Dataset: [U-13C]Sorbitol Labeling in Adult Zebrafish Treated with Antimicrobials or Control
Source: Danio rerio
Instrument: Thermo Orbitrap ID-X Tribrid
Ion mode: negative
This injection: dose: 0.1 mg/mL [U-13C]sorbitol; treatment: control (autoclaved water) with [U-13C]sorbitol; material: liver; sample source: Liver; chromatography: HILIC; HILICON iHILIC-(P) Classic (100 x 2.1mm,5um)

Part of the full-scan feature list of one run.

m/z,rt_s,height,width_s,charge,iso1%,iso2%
78.959,606,4.1e3,5,-,-,-
177.042,606,3.3e3,6,-,-,-
129.057,606,3.1e3,6,-,-,-
87.004,606,3.0e3,13,-,-,-
111.020,607,3.6e3,4,-,-,-
231.023,608,6.7e3,6,-,-,-
177.040,608,5.2e3,17,-,-,-
88.041,608,4.5e3,7,-,-,-
157.050,608,2.9e3,13,-,-,-
173.424,609,3.0e3,9,-,-,-
161.045,609,1.2e4,15,-,-,-
141.013,609,4.7e3,4,-,-,-
267.072,609,4.2e3,11,1,19,-
250.030,610,3.5e3,10,-,-,-
114.936,611,3.0e4,11,-,-,-
98.025,612,2.4e4,11,-,-,-
82.041,612,4.8e3,2,-,-,-
121.031,612,4.0e3,11,-,-,-
243.011,613,3.9e3,4,-,-,-
99.020,613,2.9e3,5,-,-,-
101.024,614,1.9e4,24,1,3,-
203.067,614,4.6e3,8,-,-,-
185.056,614,5.0e3,8,-,-,-
136.863,614,2.9e3,7,-,-,-
173.423,615,3.1e3,11,-,-,-
156.946,616,6.9e3,21,-,-,-
78.959,617,3.9e3,6,-,-,-
128.010,617,3.7e3,47,-,-,-
134.894,617,3.5e3,38,-,-,-
88.040,618,2.0e4,8,1,3,-
99.007,618,1.3e4,4,-,-,-
151.043,618,3.6e3,30,-,-,-
179.046,618,3.4e3,31,-,-,-
114.019,619,3.6e3,10,-,-,-
123.902,619,1.0e5,3,-,-,-
160.061,619,2.3e4,7,1,5,-
121.031,619,4.3e3,33,-,-,-
82.041,620,6.0e3,59,-,-,-
403.556,620,1.1e4,8,1,11,-
119.032,620,3.3e3,2,-,-,-
141.018,621,1.5e4,5,-,-,-
132.868,621,1.1e4,37,-,-,-
233.154,622,3.1e3,30,-,-,-
146.025,622,5.1e3,66,-,-,-
123.902,623,1.1e5,5,-,-,-
116.072,623,1.4e4,35,-,-,-
101.061,624,5.6e3,115,-,-,-
134.865,624,4.4e3,30,-,-,-
99.020,625,5.6e3,37,-,-,-
121.039,625,3.2e3,52,-,-,-
664.117,625,1.8e4,8,1,30,6
283.264,625,8.4e3,49,-,-,-
270.101,625,7.2e3,42,-,-,-
141.012,625,4.3e3,5,-,-,-
141.014,626,9.8e3,4,-,-,-
174.992,626,3.9e3,57,-,-,-
124.041,626,2.9e3,7,-,-,-
120.038,626,2.5e4,4,-,-,-
135.045,626,3.3e3,34,-,-,-
143.035,627,1.1e4,13,-,-,-
143.021,627,7.3e3,54,-,-,-
111.020,627,5.3e3,33,-,-,-
566.157,627,4.2e3,11,-,-,-
256.236,627,4.0e3,39,-,-,-
156.998,627,3.0e3,4,-,-,-
563.183,628,9.9e4,10,1,18,5
503.162,628,3.2e4,11,1,18,5
127.015,628,7.5e3,58,-,-,-
341.109,628,4.3e3,11,1,18,-
173.423,628,3.0e3,13,-,-,-
68.996,628,3.8e4,3,-,-,-
130.087,628,2.3e4,47,-,-,-
145.050,628,1.5e4,19,-,-,-
243.009,628,8.9e3,58,-,-,-
111.009,628,5.7e3,6,-,-,-
645.186,628,4.1e3,11,1,25,-
87.003,629,4.3e3,38,-,-,-
83.025,629,2.2e4,27,-,-,-
167.997,629,7.7e3,8,-,-,-
233.155,629,3.0e3,14,-,-,-
162.982,630,5.1e4,61,1,2,-
94.981,630,4.2e4,17,-,-,-
113.989,630,4.2e3,39,-,-,-
116.035,630,3.9e3,30,-,-,-
126.031,630,2.9e3,31,-,-,-
101.061,631,3.4e3,3,-,-,-
88.004,631,4.7e3,65,-,-,-
143.107,631,4.1e3,45,-,-,-
121.031,631,4.0e3,17,-,-,-
119.032,631,3.0e3,4,-,-,-
116.972,631,2.9e3,5,-,-,-
68.996,632,4.6e4,31,-,-,-
134.866,632,6.2e3,29,-,-,-
110.025,632,2.9e3,4,-,-,-
119.037,633,1.4e4,17,-,-,-
149.944,633,4.8e3,22,-,-,-
181.009,634,4.3e3,28,-,-,-
196.938,634,3.9e3,25,-,-,-
223.020,634,7.4e3,48,1,13,-
143.991,634,5.1e3,11,-,-,-
99.006,635,2.0e4,20,-,-,-
143.071,635,3.7e3,55,-,-,-
78.959,635,6.0e4,3,-,-,-
247.049,635,6.0e3,12,-,-,-
147.946,636,1.1e4,57,-,-,-
201.027,636,4.7e3,7,-,-,-
141.011,636,3.2e3,6,-,-,-
115.040,637,4.4e3,6,1,13,-
356.995,637,3.3e3,14,-,-,-
96.970,638,1.5e4,10,-,-,-
335.012,638,4.7e3,13,-,-,-
117.019,638,6.5e4,3,-,-,-
171.000,638,3.4e3,7,-,-,-
171.002,639,1.1e4,5,-,-,-
74.025,639,3.0e3,4,-,-,-
253.010,640,3.0e4,9,-,-,-
174.016,640,3.6e3,5,-,-,-
247.051,640,3.2e3,4,1,26,-
343.020,641,3.1e4,6,1,5,4
234.002,641,1.1e4,6,-,-,-
365.002,641,1.0e4,8,1,9,-
96.970,642,1.6e4,5,-,-,-
75.009,642,5.9e3,5,-,-,-
125.900,643,4.2e4,11,-,-,-
171.011,643,1.9e4,8,-,-,-
171.013,643,6.3e3,8,-,-,-
155.002,643,1.1e5,5,1,1,-
88.041,644,4.6e3,5,-,-,-
127.001,644,3.6e3,23,-,-,-
171.102,645,3.2e3,22,-,-,-
124.041,645,2.8e3,11,-,-,-
73.030,647,9.6e4,4,-,-,-
248.975,647,3.7e3,7,-,-,-
87.009,648,4.8e3,4,-,-,-
89.025,649,1.1e5,4,-,-,-
78.959,649,2.2e4,4,-,-,-
141.014,649,7.6e3,6,-,-,-
172.011,649,3.0e3,5,-,-,-
487.101,649,2.9e3,8,-,-,-
547.122,650,6.0e3,9,-,-,-
211.033,650,4.1e3,8,-,-,-
202.026,650,3.0e3,5,-,-,-
125.900,650,3.4e4,7,-,-,-
189.052,651,1.6e4,7,-,-,-
201.997,651,3.6e3,13,-,-,-
171.041,652,7.0e4,7,1,3,-
101.024,652,9.1e3,11,-,-,-
181.009,652,3.4e3,19,-,-,-
204.970,653,3.0e3,12,-,-,-
99.009,654,1.4e4,8,-,-,-
73.031,654,3.8e3,7,-,-,-
88.041,655,3.7e3,5,-,-,-
127.898,655,2.8e3,9,-,-,-
112.052,655,6.1e3,4,-,-,-
89.025,656,1.1e5,5,-,-,-
121.031,656,3.3e3,9,-,-,-
116.929,656,2.8e3,14,-,-,-
193.035,657,5.2e3,25,-,-,-
248.975,657,3.1e3,4,-,-,-
304.018,657,2.9e3,5,-,-,-
120.039,658,1.0e4,5,1,7,-
222.015,658,7.0e3,7,-,-,-
222.016,658,3.6e3,5,-,-,-
171.008,659,7.1e3,5,-,-,-
68.996,660,3.4e4,3,-,-,-
229.012,660,1.8e4,8,-,-,-
223.021,660,4.2e3,4,-,-,-
201.027,660,3.6e3,5,-,-,-
131.035,661,5.0e4,7,1,3,-
168.991,661,1.1e4,7,-,-,-
155.002,661,9.6e4,3,-,-,-
112.988,661,7.5e3,17,-,-,-
260.975,661,3.2e3,6,-,-,-
99.009,661,2.9e3,5,-,-,-
174.041,662,5.9e3,5,-,-,-
237.988,662,3.0e3,7,-,-,-
222.044,663,5.7e3,7,-,-,-
116.072,663,3.9e3,6,-,-,-
122.907,663,4.2e3,7,-,-,-
87.009,663,3.9e3,8,-,-,-
168.992,664,4.0e3,11,-,-,-
96.965,664,3.1e3,3,-,-,-
98.974,664,1.3e4,3,-,-,-
140.917,665,8.9e3,10,-,-,-
142.021,666,6.5e3,6,-,-,-
178.973,666,9.0e4,11,1,1,1
156.992,666,8.8e3,9,-,-,-
390.901,667,9.4e3,7,-,-,-
174.948,667,8.2e3,11,-,-,-
314.906,667,7.4e3,16,-,-,-
73.030,667,6.7e3,4,-,-,-
140.013,667,4.2e3,4,-,-,-
272.936,667,3.1e3,10,-,-,-
132.946,667,2.9e3,4,-,-,-
292.924,668,1.0e5,6,-,-,-
445.018,668,3.9e4,7,1,10,-
216.928,668,1.2e4,13,-,-,-
542.994,668,4.2e3,8,-,-,-
130.088,668,3.6e3,8,-,-,-
173.424,668,3.0e3,23,-,-,-
